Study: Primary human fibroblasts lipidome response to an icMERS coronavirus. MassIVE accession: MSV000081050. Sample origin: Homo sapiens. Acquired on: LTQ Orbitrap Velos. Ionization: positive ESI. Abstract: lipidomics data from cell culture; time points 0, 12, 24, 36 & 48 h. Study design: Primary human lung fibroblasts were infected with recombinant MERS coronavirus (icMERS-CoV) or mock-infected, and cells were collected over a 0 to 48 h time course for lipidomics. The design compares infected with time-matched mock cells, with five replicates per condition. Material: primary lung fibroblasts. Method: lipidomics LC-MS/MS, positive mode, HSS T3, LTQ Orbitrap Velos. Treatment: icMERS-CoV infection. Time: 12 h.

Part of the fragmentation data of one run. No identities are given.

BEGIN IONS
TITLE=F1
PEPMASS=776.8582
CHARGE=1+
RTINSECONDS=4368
153.043 1
155.115 2
169.147 2
181.119 1
183.149 3
184.060 1
197.077 2
211.178 2
225.226 2
385.344 2
392.329 3
520.701 2
652.818 3
758.152 4
759.774 100
760.619 1
END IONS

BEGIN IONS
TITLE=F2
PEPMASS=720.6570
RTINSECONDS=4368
123.117 3
175.861 3
184.073 100
219.950 3
252.883 3
259.878 3
259.913 2
367.014 3
END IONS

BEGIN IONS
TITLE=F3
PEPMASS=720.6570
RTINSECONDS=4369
162.200 2
184.045 11
189.056 2
191.135 2
271.335 2
288.285 2
353.332 4
369.339 47
370.351 100
371.341 52
579.790 2
590.762 5
605.703 2
608.903 3
633.791 3
634.585 2
660.638 2
674.892 2
685.791 2
702.769 17
703.729 46
704.537 2
END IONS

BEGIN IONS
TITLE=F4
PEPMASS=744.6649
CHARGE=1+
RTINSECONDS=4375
110.022 5
184.073 100
239.915 5
254.779 5
258.943 5
338.325 6
361.293 5
375.147 14
430.471 5
440.076 5
465.661 6
474.498 9
475.505 14
476.515 8
502.002 5
512.921 7
603.534 19
END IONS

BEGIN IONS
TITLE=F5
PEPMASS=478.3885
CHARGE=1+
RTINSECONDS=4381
165.084 12
194.058 7
250.291 8
271.015 8
279.224 10
283.316 16
294.287 6
349.406 6
406.884 9
416.405 9
417.833 15
418.509 37
419.420 11
420.439 34
433.460 14
435.330 8
443.403 25
459.556 35
460.509 100
461.445 68
462.727 7
469.549 20
END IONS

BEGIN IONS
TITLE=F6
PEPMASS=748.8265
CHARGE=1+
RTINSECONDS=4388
183.966 100
184.977 6
244.206 3
272.192 5
283.244 3
296.302 2
300.327 10
364.232 6
381.404 16
385.281 5
465.478 3
506.362 3
510.885 2
607.768 4
663.587 3
706.766 2
712.906 3
713.801 2
716.942 4
729.673 2
730.868 30
731.850 54
END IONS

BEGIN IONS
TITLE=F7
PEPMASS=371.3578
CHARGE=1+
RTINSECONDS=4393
135.083 30
147.090 31
148.095 29
161.127 31
162.118 30
189.179 26
190.182 31
203.192 26
204.194 32
216.221 41
230.214 33
234.260 42
243.239 47
244.254 100
245.254 37
257.246 27
258.264 55
259.275 47
260.299 65
274.305 46
288.342 57
314.387 28
END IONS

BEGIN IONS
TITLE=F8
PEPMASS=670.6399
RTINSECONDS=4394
370.408 86
390.198 12
397.679 12
491.599 13
523.496 21
524.117 10
532.582 9
535.533 9
537.456 17
538.760 13
539.836 20
552.763 13
553.902 100
555.619 11
583.696 11
593.733 11
594.939 8
607.359 12
635.618 22
652.754 82
653.544 53
654.529 15
END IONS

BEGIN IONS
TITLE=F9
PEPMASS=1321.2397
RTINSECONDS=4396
604.925 25
683.593 16
694.728 39
704.880 28
736.745 42
737.799 63
738.858 40
943.849 29
964.644 17
1011.190 28
1037.268 23
1067.886 49
1129.794 39
1149.290 32
1258.750 16
1259.576 27
1262.473 16
1264.420 33
1275.750 16
1287.670 20
1292.030 39
1303.578 100
END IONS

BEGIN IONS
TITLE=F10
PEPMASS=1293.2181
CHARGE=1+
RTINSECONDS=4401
334.372 22
559.610 26
664.837 23
666.747 48
875.596 23
911.874 19
968.839 24
1039.942 27
1042.173 53
1065.907 32
1081.941 23
1084.016 25
1097.843 39
1099.696 32
1133.224 26
1163.111 20
1205.670 20
1247.045 30
1271.289 19
1274.633 100
1275.596 77
1276.356 23
END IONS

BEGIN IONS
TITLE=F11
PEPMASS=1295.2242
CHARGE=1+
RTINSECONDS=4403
364.355 33
562.017 41
619.240 24
694.749 36
755.983 40
1027.013 24
1041.136 32
1042.109 42
1042.977 63
1044.028 53
1059.935 52
1061.012 33
1076.220 25
1081.939 32
1084.967 23
1218.618 24
1233.614 25
1247.219 30
1248.757 39
1250.396 65
1265.308 29
1277.409 100
END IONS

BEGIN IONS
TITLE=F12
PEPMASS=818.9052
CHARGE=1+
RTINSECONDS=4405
506.714 19
534.733 19
562.773 55
563.766 8
590.894 20
801.084 100
802.093 47
END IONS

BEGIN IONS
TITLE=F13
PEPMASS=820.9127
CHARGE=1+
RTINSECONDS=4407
506.701 5
507.739 11
508.715 7
534.799 4
535.766 11
536.805 7
549.762 7
562.876 9
563.776 29
564.774 17
591.856 12
592.872 8
802.081 100
803.088 55
804.193 10
END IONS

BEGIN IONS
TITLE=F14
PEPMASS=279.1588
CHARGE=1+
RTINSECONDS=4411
71.069 1
109.116 2
113.116 4
135.151 3
137.167 2
149.008 33
166.982 26
181.059 1
203.191 5
204.101 2
205.058 100
205.835 2
209.207 1
216.132 1
221.238 2
251.180 2
261.271 13
END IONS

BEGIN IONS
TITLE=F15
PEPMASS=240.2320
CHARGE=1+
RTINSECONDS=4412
71.018 7
79.902 6
98.086 21
125.096 6
133.064 16
142.106 5
150.167 11
164.966 10
170.091 25
178.146 20
180.159 43
181.096 57
182.045 100
195.245 13
197.020 5
198.100 17
199.026 16
207.153 7
208.214 13
212.258 14
222.269 81
223.211 53
END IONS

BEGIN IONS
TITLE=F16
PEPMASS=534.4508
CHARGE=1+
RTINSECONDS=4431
178.153 5
264.218 10
268.773 3
276.327 9
292.338 4
296.363 100
297.279 4
329.194 5
338.331 4
381.774 5
389.365 5
429.661 8
432.267 4
439.170 12
447.963 4
460.705 4
475.432 4
477.427 3
489.304 4
499.971 8
516.558 60
517.560 37
END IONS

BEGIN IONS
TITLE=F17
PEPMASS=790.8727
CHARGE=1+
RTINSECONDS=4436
107.108 2
115.146 2
184.073 100
185.077 10
186.077 3
229.285 2
300.326 2
309.016 2
592.677 4
699.960 2
790.878 45
END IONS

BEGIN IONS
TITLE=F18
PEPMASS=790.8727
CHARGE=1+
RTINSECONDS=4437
184.057 65
185.036 8
221.152 8
409.298 6
533.502 8
534.679 14
535.694 16
537.641 9
547.569 12
591.193 6
592.810 42
605.522 14
649.821 15
659.655 6
712.815 6
730.672 8
754.830 11
755.707 11
772.461 11
773.277 50
773.971 100
774.791 10
END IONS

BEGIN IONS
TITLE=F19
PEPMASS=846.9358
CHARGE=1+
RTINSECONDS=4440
534.694 29
535.681 5
562.726 6
590.765 57
591.759 11
829.039 100
830.030 37
END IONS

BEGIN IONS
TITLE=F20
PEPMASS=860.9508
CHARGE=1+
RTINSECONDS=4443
169.085 2
183.180 2
197.246 3
211.162 2
221.159 2
237.151 3
295.253 1
552.763 2
563.449 3
575.768 2
576.817 2
589.631 2
603.880 3
604.745 2
719.841 2
739.889 1
800.872 2
801.757 1
834.262 2
841.825 2
843.100 27
844.070 100
END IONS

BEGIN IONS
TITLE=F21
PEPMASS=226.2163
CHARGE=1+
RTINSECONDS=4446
98.077 6
113.088 35
114.113 8
123.109 14
140.152 7
152.156 22
154.161 18
155.098 25
156.147 9
167.140 85
169.147 36
180.208 20
181.135 14
183.204 19
184.087 17
188.110 15
190.170 50
193.940 100
198.196 47
206.213 16
END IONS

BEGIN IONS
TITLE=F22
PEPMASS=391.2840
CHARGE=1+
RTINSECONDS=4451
71.034 11
113.032 27
148.940 100
166.960 22
260.234 2
261.098 10
279.121 88
373.437 2
END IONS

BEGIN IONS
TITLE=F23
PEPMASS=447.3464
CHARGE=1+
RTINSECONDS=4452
83.100 1
85.033 25
99.037 20
141.052 83
148.970 6
167.030 2
287.155 2
289.108 100
307.179 43
429.502 3
430.989 3
END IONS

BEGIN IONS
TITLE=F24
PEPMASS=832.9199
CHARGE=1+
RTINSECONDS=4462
184.057 18
185.023 20
324.256 8
412.365 21
463.516 9
464.467 14
482.517 11
535.678 11
547.544 10
560.612 11
561.639 14
590.787 10
592.622 15
693.773 13
703.315 14
747.733 18
773.497 21
774.945 10
814.445 8
815.119 59
816.038 100
823.284 9
END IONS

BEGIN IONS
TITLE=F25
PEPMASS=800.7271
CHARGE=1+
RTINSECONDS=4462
95.085 5
184.073 100
223.281 3
266.129 3
295.312 3
315.977 4
412.710 3
462.090 3
472.668 3
725.499 3
790.750 3
END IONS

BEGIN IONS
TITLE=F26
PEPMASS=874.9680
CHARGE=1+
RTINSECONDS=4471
562.780 38
563.872 14
590.787 28
591.808 7
618.892 32
619.862 10
646.901 7
857.142 100
858.140 75
END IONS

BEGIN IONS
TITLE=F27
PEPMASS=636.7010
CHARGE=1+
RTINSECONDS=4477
324.386 20
356.427 70
380.458 2
618.792 100
619.791 12
END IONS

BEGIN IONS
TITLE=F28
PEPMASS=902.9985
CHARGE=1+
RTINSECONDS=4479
183.104 3
223.123 2
239.292 4
265.111 2
551.690 2
577.213 5
580.689 2
590.706 5
595.390 7
603.626 16
646.759 3
647.909 2
658.725 3
840.087 3
843.273 3
857.165 2
867.007 4
867.845 2
877.030 3
884.297 8
885.271 41
886.025 100
END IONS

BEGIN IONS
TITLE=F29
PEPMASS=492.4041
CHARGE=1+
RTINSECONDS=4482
123.099 9
170.084 6
173.173 6
202.979 4
241.181 5
268.320 10
270.043 12
283.107 10
325.254 10
355.360 7
364.372 12
366.446 5
382.283 5
428.800 16
432.402 22
433.432 16
446.502 8
447.511 100
448.369 7
449.262 8
463.455 5
475.570 31
END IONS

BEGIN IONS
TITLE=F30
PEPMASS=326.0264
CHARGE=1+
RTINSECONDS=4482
222.994 2
223.978 3
224.979 35
248.975 1
266.005 43
266.989 100
284.017 1
END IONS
